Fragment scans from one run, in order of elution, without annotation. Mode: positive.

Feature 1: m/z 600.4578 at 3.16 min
(89.060 : 1.6)
(133.086 : 1.6)
(177.110 : 2.2)
(209.043 : 1.5)
(327.185 : 5.0)
(341.208 : 1.6)
(355.216 : 2.0)
(411.327 : 1.3)
(415.254 : 11.9)
(425.323 : 13.8)
(453.360 : 20.8)
(527.350 : 1.6)
(533.418 : 1.2)
(547.445 : 1.2)
(565.390 : 1.3)
(565.443 : 1.5)
(583.488 : 1.7)
(600.455 : 100.0)

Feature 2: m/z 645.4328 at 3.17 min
(301.141 : 100.0)
(367.282 : 12.6)

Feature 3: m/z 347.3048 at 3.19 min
(57.073 : 8.2)
(59.064 : 9.3)
(69.045 : 11.1)
(69.070 : 4.8)
(86.105 : 4.3)
(95.087 : 12.4)
(97.096 : 10.8)
(98.986 : 11.1)
(137.135 : 5.4)
(253.253 : 13.8)
(254.248 : 11.1)
(255.264 : 21.9)
(270.233 : 7.6)
(306.273 : 10.1)
(311.285 : 8.2)
(327.287 : 12.6)
(329.298 : 100.0)
(330.008 : 13.4)

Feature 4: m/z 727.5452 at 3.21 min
(309.211 : 13.8)
(323.227 : 10.7)
(383.248 : 5.7)
(443.269 : 20.1)
(607.499 : 16.0)
(667.520 : 100.0)
(727.541 : 13.3)

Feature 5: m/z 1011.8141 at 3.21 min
(309.211 : 4.3)
(667.517 : 85.4)
(727.542 : 11.9)
(1011.811 : 100.0)

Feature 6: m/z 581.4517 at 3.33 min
(59.063 : 14.3)
(191.149 : 2.2)
(301.142 : 18.8)
(302.146 : 26.6)
(303.149 : 18.5)
(339.280 : 1.5)
(437.245 : 4.1)
(494.218 : 1.5)
(519.262 : 4.6)
(520.255 : 1.1)
(521.219 : 1.1)
(521.260 : 1.5)
(521.313 : 1.5)
(521.335 : 1.5)
(546.401 : 1.2)
(563.297 : 1.2)
(564.394 : 1.6)
(581.454 : 100.0)

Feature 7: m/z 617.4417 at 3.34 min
(301.141 : 100.0)
(339.286 : 20.8)
(617.445 : 36.7)

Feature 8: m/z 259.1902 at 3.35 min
(54.987 : 12.5)
(59.065 : 14.1)
(98.975 : 57.7)
(139.998 : 23.8)
(157.962 : 10.6)
(158.013 : 100.0)
(159.031 : 8.0)
(175.137 : 11.2)
(182.114 : 5.7)
(187.126 : 8.7)
(199.037 : 19.4)
(200.125 : 19.4)
(201.130 : 12.0)
(217.120 : 12.5)
(218.076 : 4.7)
(242.215 : 24.7)

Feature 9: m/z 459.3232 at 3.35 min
(59.062 : 13.9)
(69.048 : 21.2)
(88.113 : 78.7)
(89.115 : 25.6)
(181.053 : 5.3)
(223.107 : 4.4)
(301.144 : 62.4)
(339.283 : 8.1)
(353.318 : 7.3)
(371.312 : 5.6)
(393.306 : 7.8)
(399.260 : 100.0)
(399.305 : 50.4)
(424.405 : 6.0)
(442.350 : 17.3)

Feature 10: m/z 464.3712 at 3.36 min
(74.098 : 100.0)
(88.111 : 13.1)
(102.127 : 8.5)
(171.135 : 8.2)
(207.030 : 7.0)
(223.058 : 9.4)
(223.088 : 6.3)
(341.019 : 10.3)
(343.012 : 7.8)
(391.345 : 16.6)
(405.250 : 5.6)
(423.320 : 91.3)
(423.368 : 5.8)
(429.098 : 8.7)
(446.364 : 17.7)
(447.090 : 26.6)
(447.229 : 8.9)
(447.314 : 22.2)

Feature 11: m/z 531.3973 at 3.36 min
(59.064 : 20.3)
(123.109 : 6.8)
(141.137 : 2.1)
(235.141 : 4.1)
(253.133 : 1.4)
(355.261 : 5.0)
(392.335 : 7.9)
(392.359 : 8.7)
(397.229 : 3.5)
(411.186 : 1.8)
(453.218 : 1.9)
(458.362 : 10.4)
(471.259 : 3.8)
(471.310 : 5.7)
(513.361 : 8.0)
(531.399 : 100.0)

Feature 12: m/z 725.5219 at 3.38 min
(133.086 : 2.8)
(221.135 : 2.5)
(335.128 : 47.8)
(391.280 : 7.1)
(393.300 : 2.0)
(413.268 : 32.5)
(447.374 : 2.7)
(665.203 : 3.5)
(665.536 : 12.7)
(717.007 : 6.2)
(717.519 : 5.7)
(725.526 : 100.0)

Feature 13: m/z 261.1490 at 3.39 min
(54.985 : 5.6)
(98.976 : 100.0)
(99.980 : 35.6)
(140.002 : 48.9)
(141.006 : 32.7)
(158.998 : 23.2)
(159.029 : 12.6)
(160.035 : 26.9)
(170.113 : 13.1)
(201.030 : 7.1)
(201.066 : 7.1)
(202.102 : 14.2)
(244.125 : 27.4)

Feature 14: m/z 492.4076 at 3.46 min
(101.106 : 4.9)
(102.128 : 100.0)
(149.022 : 4.5)
(251.046 : 5.6)
(307.111 : 11.0)
(363.177 : 26.0)
(419.236 : 18.7)
(475.306 : 40.0)
(492.403 : 85.7)

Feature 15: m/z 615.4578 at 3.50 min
(89.060 : 3.0)
(133.085 : 5.2)
(161.118 : 0.7)
(177.113 : 4.4)
(199.126 : 0.9)
(221.138 : 2.3)
(265.161 : 1.3)
(341.341 : 1.2)
(353.213 : 0.8)
(385.363 : 1.1)
(397.239 : 0.8)
(472.292 : 1.4)
(480.798 : 2.3)
(591.348 : 0.9)
(598.429 : 1.2)
(606.943 : 16.5)
(607.442 : 6.0)
(615.454 : 100.0)

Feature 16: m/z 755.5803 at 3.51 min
(365.303 : 20.7)
(413.267 : 100.0)
(755.579 : 33.8)

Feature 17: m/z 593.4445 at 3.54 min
(89.061 : 3.5)
(133.086 : 6.4)
(177.111 : 4.1)
(221.138 : 2.0)
(265.164 : 1.2)
(341.342 : 2.1)
(353.216 : 0.8)
(385.364 : 1.4)
(450.279 : 1.2)
(458.788 : 2.0)
(459.286 : 0.9)
(533.224 : 0.7)
(576.416 : 0.9)
(584.928 : 18.2)
(585.429 : 9.3)
(591.359 : 1.1)
(593.441 : 100.0)

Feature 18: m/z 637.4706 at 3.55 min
(133.083 : 2.4)
(177.111 : 1.9)
(359.371 : 1.6)
(413.266 : 2.6)
(439.298 : 1.5)
(515.254 : 2.0)
(517.320 : 9.1)
(575.320 : 1.3)
(577.259 : 1.5)
(577.329 : 4.4)
(577.364 : 2.5)
(577.390 : 1.8)
(581.238 : 2.7)
(602.448 : 1.5)
(620.412 : 2.3)
(628.956 : 6.5)
(629.459 : 4.0)
(637.468 : 100.0)

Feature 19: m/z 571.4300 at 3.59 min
(89.061 : 3.9)
(133.086 : 5.9)
(177.112 : 4.4)
(221.138 : 2.1)
(265.166 : 1.3)
(341.343 : 1.5)
(353.221 : 0.9)
(385.370 : 2.2)
(413.272 : 3.2)
(428.263 : 1.8)
(436.776 : 2.2)
(547.336 : 1.3)
(554.411 : 1.1)
(562.917 : 23.2)
(563.418 : 7.6)
(564.357 : 1.1)
(571.429 : 100.0)

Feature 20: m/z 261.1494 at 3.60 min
(98.975 : 100.0)
(99.980 : 34.1)
(139.998 : 26.6)
(141.004 : 16.4)
(149.129 : 4.5)
(159.031 : 22.2)
(159.999 : 13.7)
(160.034 : 26.7)
(180.151 : 4.9)
(200.056 : 5.2)
(201.012 : 5.2)
(201.042 : 10.9)
(201.068 : 6.1)
(201.118 : 5.2)
(220.095 : 6.8)
(226.172 : 4.6)
(226.182 : 6.9)
(261.152 : 26.0)

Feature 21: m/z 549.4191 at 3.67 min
(89.061 : 4.1)
(133.086 : 8.3)
(177.112 : 4.5)
(199.126 : 1.7)
(221.139 : 3.1)
(317.104 : 4.5)
(341.336 : 1.7)
(353.221 : 2.1)
(377.124 : 2.0)
(406.248 : 3.8)
(414.766 : 2.9)
(489.255 : 17.6)
(532.387 : 1.8)
(532.423 : 2.4)
(540.901 : 29.7)
(541.402 : 11.3)
(547.333 : 1.9)
(549.415 : 100.0)

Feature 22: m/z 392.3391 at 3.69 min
(149.023 : 100.0)
(150.026 : 50.3)
(167.033 : 12.4)
(168.037 : 6.4)
(280.163 : 7.1)

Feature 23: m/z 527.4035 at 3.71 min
(89.060 : 4.3)
(133.085 : 8.6)
(177.111 : 5.6)
(221.135 : 2.5)
(243.150 : 1.7)
(265.164 : 3.0)
(384.234 : 6.6)
(392.744 : 2.7)
(510.384 : 6.6)
(518.891 : 42.4)
(519.392 : 7.3)
(527.404 : 100.0)

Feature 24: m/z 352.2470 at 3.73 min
(59.064 : 6.9)
(74.098 : 100.0)
(88.112 : 4.4)
(279.096 : 10.1)
(335.209 : 12.6)
(335.263 : 4.7)
(335.296 : 12.6)

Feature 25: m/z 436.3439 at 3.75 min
(113.130 : 2.6)
(149.023 : 33.3)
(167.032 : 5.5)
(261.042 : 3.5)
(279.159 : 8.5)
(377.138 : 7.2)
(383.327 : 5.1)
(391.285 : 47.3)
(401.341 : 5.8)
(418.327 : 2.9)
(419.375 : 6.7)
(436.347 : 100.0)

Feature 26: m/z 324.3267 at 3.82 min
(86.098 : 1.8)
(139.013 : 0.7)
(149.023 : 15.6)
(181.063 : 1.0)
(205.085 : 6.7)
(223.109 : 1.7)
(239.241 : 1.0)
(241.170 : 0.8)
(242.247 : 1.4)
(256.263 : 1.7)
(279.094 : 0.9)
(279.159 : 12.1)
(282.179 : 1.7)
(289.166 : 1.6)
(289.200 : 0.7)
(307.172 : 0.9)
(307.258 : 0.9)
(324.327 : 100.0)

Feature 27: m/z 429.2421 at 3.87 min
(59.062 : 7.0)
(88.114 : 0.9)
(133.106 : 0.8)
(163.111 : 0.8)
(295.183 : 2.3)
(320.299 : 1.7)
(341.159 : 0.8)
(366.304 : 0.8)
(376.373 : 2.3)
(380.334 : 0.8)
(394.350 : 2.2)
(394.371 : 3.1)
(411.380 : 1.3)
(412.262 : 1.9)
(412.346 : 2.0)
(412.360 : 2.6)
(412.397 : 0.7)
(429.241 : 100.0)

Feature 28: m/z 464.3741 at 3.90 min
(74.098 : 43.0)
(88.115 : 2.9)
(102.123 : 2.2)
(149.024 : 3.4)
(171.137 : 3.4)
(186.158 : 2.0)
(308.300 : 2.9)
(390.376 : 3.3)
(391.273 : 1.7)
(404.351 : 2.2)
(423.323 : 12.9)
(429.370 : 1.7)
(447.367 : 2.5)
(447.436 : 7.3)
(464.374 : 100.0)

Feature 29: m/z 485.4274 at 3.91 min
(59.063 : 90.1)
(59.075 : 20.2)
(88.109 : 15.2)
(100.111 : 9.7)
(313.268 : 12.9)
(324.215 : 13.1)
(365.262 : 13.9)
(397.294 : 14.5)
(425.343 : 100.0)
(425.377 : 73.3)
(427.378 : 15.0)
(436.395 : 30.4)
(444.358 : 25.6)
(450.394 : 10.3)
(467.355 : 26.2)
(467.399 : 15.7)
(468.402 : 26.2)
(468.439 : 10.5)

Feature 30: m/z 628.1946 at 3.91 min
(207.032 : 5.4)
(223.063 : 24.9)
(266.999 : 16.5)
(281.053 : 18.5)
(297.085 : 7.5)
(341.022 : 15.8)
(355.073 : 82.7)
(355.212 : 8.6)
(371.101 : 100.0)
(429.088 : 16.3)
(445.120 : 25.6)
(453.359 : 10.6)
(593.149 : 9.5)
(593.176 : 5.8)
(628.197 : 71.6)

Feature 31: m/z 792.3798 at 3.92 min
(657.276 : 12.1)
(697.310 : 8.3)
(775.352 : 100.0)
(792.386 : 13.4)

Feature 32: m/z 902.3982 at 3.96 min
(649.212 : 5.0)
(689.243 : 5.8)
(767.289 : 13.3)
(807.321 : 10.9)
(885.368 : 100.0)
(886.370 : 20.9)
(887.316 : 18.1)
(902.395 : 11.8)

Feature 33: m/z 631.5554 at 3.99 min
(101.106 : 1.4)
(102.129 : 11.7)
(357.062 : 0.5)
(484.383 : 1.8)
(596.433 : 6.7)
(614.404 : 2.7)
(631.550 : 100.0)

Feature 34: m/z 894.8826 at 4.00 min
(767.303 : 8.0)
(768.297 : 7.3)
(807.332 : 5.5)
(808.315 : 8.3)
(885.373 : 53.7)
(886.369 : 100.0)
(887.378 : 58.7)
(888.407 : 5.2)
(894.877 : 7.3)

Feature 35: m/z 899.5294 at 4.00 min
(891.376 : 100.0)
(892.380 : 37.6)
(899.536 : 11.2)

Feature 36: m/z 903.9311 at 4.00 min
(768.295 : 5.7)
(769.297 : 6.7)
(809.330 : 5.5)
(885.370 : 8.3)
(886.373 : 47.2)
(887.375 : 100.0)
(888.378 : 6.9)

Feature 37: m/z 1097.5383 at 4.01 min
(885.372 : 100.0)
(886.372 : 31.8)
(902.389 : 25.0)
(902.907 : 4.9)
(903.399 : 4.3)

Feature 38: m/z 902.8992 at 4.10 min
(767.293 : 4.4)
(768.296 : 7.1)
(808.328 : 5.6)
(885.371 : 35.4)
(886.373 : 100.0)

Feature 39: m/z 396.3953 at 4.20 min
(59.063 : 98.1)
(361.341 : 4.8)
(364.323 : 6.2)
(379.293 : 4.8)
(379.316 : 5.2)
(396.395 : 100.0)

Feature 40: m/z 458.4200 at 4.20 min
(81.067 : 3.7)
(88.113 : 68.8)
(137.129 : 4.1)
(173.042 : 3.5)
(286.167 : 4.5)
(315.175 : 3.9)
(373.351 : 4.3)
(377.314 : 6.5)
(391.367 : 10.2)
(398.297 : 32.4)
(405.374 : 4.5)
(409.339 : 3.8)
(423.369 : 9.3)
(423.384 : 6.5)
(441.312 : 8.7)
(441.333 : 7.3)
(441.387 : 25.2)
(458.416 : 100.0)

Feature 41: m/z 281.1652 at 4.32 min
(121.027 : 4.1)
(122.033 : 4.5)
(149.023 : 51.1)
(150.026 : 73.7)
(151.028 : 100.0)
(206.090 : 9.3)
(207.092 : 17.3)
(281.168 : 19.7)

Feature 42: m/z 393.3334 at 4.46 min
(71.087 : 4.5)
(149.022 : 100.0)
(150.026 : 94.6)
(151.028 : 54.5)
(167.033 : 11.3)
(168.037 : 11.9)
(169.037 : 9.4)
(280.162 : 7.2)
(281.166 : 10.4)
(376.260 : 30.4)

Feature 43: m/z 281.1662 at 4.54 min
(123.034 : 4.2)
(149.023 : 58.1)
(150.027 : 75.3)
(151.028 : 100.0)
(205.086 : 4.2)
(206.088 : 6.1)
(207.091 : 16.3)
(281.164 : 25.2)

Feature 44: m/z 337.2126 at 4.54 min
(59.063 : 100.0)
(337.213 : 51.7)

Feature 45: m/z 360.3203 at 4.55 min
(105.033 : 4.7)
(163.075 : 25.6)
(239.238 : 8.6)
(256.263 : 14.4)
(301.141 : 8.6)
(302.143 : 1.1)
(316.283 : 2.9)
(343.152 : 6.2)
(360.323 : 100.0)

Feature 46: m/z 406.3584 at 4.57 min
(69.044 : 2.0)
(81.069 : 1.5)
(85.103 : 1.0)
(102.132 : 1.6)
(123.114 : 5.4)
(124.116 : 2.0)
(149.025 : 4.8)
(172.983 : 1.4)
(216.963 : 0.8)
(283.258 : 3.0)
(297.081 : 1.4)
(305.139 : 1.4)
(323.209 : 2.9)
(371.283 : 1.6)
(371.327 : 1.0)
(371.349 : 1.6)
(389.328 : 4.8)
(406.355 : 100.0)

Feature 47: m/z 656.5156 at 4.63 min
(266.172 : 5.1)
(309.044 : 2.1)
(383.243 : 26.9)
(467.372 : 42.6)
(591.389 : 2.2)
(639.310 : 2.3)
(639.494 : 2.4)
(656.512 : 100.0)

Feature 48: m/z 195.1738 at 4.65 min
(77.040 : 17.6)
(89.062 : 100.0)
(95.054 : 52.1)
(133.087 : 30.8)
(135.093 : 31.1)
(149.127 : 16.3)
(153.079 : 66.2)
(153.098 : 49.6)
(153.111 : 66.2)

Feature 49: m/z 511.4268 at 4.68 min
(59.062 : 3.3)
(69.047 : 31.8)
(245.170 : 1.8)
(293.177 : 1.5)
(293.209 : 2.2)
(444.187 : 1.8)
(451.234 : 1.9)
(451.322 : 4.3)
(494.230 : 1.3)
(494.256 : 1.9)
(494.465 : 3.2)
(509.820 : 2.6)
(511.426 : 100.0)

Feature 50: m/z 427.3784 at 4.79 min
(59.057 : 7.9)
(59.067 : 37.3)
(88.114 : 14.4)
(101.063 : 15.4)
(105.025 : 49.7)
(129.054 : 29.0)
(149.022 : 31.2)
(157.083 : 25.6)
(227.227 : 15.4)
(367.245 : 39.2)
(381.398 : 20.0)
(383.177 : 90.0)
(383.192 : 100.0)
(409.343 : 51.7)
(409.375 : 56.9)
(410.419 : 10.4)

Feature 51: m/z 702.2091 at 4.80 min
(184.073 : 11.8)
(223.067 : 14.5)
(267.001 : 9.7)
(281.050 : 13.2)
(297.079 : 8.7)
(341.010 : 8.4)
(341.028 : 8.5)
(355.071 : 48.3)
(369.241 : 4.3)
(371.102 : 51.7)
(429.091 : 38.7)
(444.384 : 3.8)
(445.122 : 40.0)
(517.463 : 3.4)
(519.139 : 7.5)
(667.157 : 5.0)
(667.185 : 13.4)
(702.215 : 100.0)

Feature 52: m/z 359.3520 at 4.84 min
(59.063 : 7.6)
(89.059 : 4.8)
(91.059 : 5.1)
(107.072 : 11.7)
(119.084 : 4.7)
(159.114 : 4.1)
(163.074 : 15.9)
(256.962 : 9.3)
(257.975 : 5.7)
(301.142 : 76.8)
(324.300 : 7.9)
(341.306 : 6.4)
(341.361 : 10.9)
(342.099 : 100.0)
(342.301 : 4.3)
(343.110 : 4.3)

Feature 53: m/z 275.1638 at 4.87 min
(88.076 : 26.3)
(98.970 : 39.0)
(128.955 : 31.8)
(151.049 : 13.8)
(154.979 : 100.0)
(155.003 : 13.9)
(168.954 : 14.5)
(173.124 : 14.7)
(174.007 : 14.8)
(183.082 : 22.7)
(191.093 : 61.9)
(233.144 : 17.1)
(240.179 : 17.3)
(256.956 : 13.5)
(256.974 : 26.9)
(257.125 : 35.9)
(258.142 : 18.0)
(275.165 : 27.8)

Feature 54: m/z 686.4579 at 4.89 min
(149.024 : 26.1)
(167.032 : 7.8)
(205.088 : 9.1)
(279.159 : 29.2)
(391.286 : 100.0)
(408.310 : 4.1)

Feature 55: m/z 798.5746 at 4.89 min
(149.021 : 13.1)
(167.033 : 3.6)
(184.072 : 8.9)
(279.156 : 5.8)
(391.284 : 75.0)
(780.551 : 16.0)
(798.564 : 100.0)

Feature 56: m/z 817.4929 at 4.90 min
(184.074 : 16.1)
(301.134 : 18.3)
(339.288 : 29.1)
(341.300 : 10.9)
(381.232 : 15.4)
(413.271 : 5.4)
(431.219 : 10.9)
(457.224 : 8.4)
(459.251 : 45.7)
(479.218 : 100.0)
(507.220 : 8.9)
(517.468 : 23.9)
(580.422 : 9.5)
(755.482 : 7.2)
(799.566 : 11.2)
(814.937 : 11.3)

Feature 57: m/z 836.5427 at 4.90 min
(184.074 : 4.7)
(337.273 : 37.3)
(339.297 : 5.1)
(341.299 : 2.9)
(361.276 : 9.9)
(385.273 : 36.8)
(647.502 : 9.3)
(651.525 : 25.1)
(776.452 : 11.7)
(801.501 : 10.5)
(801.529 : 4.8)
(818.576 : 2.2)
(819.500 : 11.4)
(819.532 : 7.9)
(819.559 : 11.1)
(819.623 : 5.3)
(833.919 : 2.3)
(836.552 : 100.0)

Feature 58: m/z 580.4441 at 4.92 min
(59.062 : 2.1)
(301.141 : 15.7)
(302.144 : 13.3)
(545.430 : 0.6)
(545.472 : 1.3)
(563.469 : 0.9)
(580.446 : 100.0)

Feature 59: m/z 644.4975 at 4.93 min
(105.070 : 8.1)
(371.209 : 3.9)
(451.374 : 4.0)
(459.274 : 5.7)
(481.405 : 5.1)
(581.436 : 10.2)
(603.350 : 3.9)
(609.444 : 13.3)
(627.419 : 69.8)
(627.456 : 8.6)
(644.493 : 100.0)

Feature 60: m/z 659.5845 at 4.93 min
(101.111 : 1.2)
(102.127 : 10.4)
(269.201 : 1.3)
(381.339 : 1.2)
(518.514 : 2.1)
(558.476 : 3.8)
(599.340 : 1.5)
(614.409 : 0.5)
(614.440 : 1.5)
(624.456 : 2.0)
(642.498 : 0.5)
(642.532 : 2.1)
(659.583 : 100.0)

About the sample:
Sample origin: Mus musculus
Sample: treatment: palmitate + oleate; material: macrophages; method: QTOF positive mode; genotype: RAGE knockout
Study: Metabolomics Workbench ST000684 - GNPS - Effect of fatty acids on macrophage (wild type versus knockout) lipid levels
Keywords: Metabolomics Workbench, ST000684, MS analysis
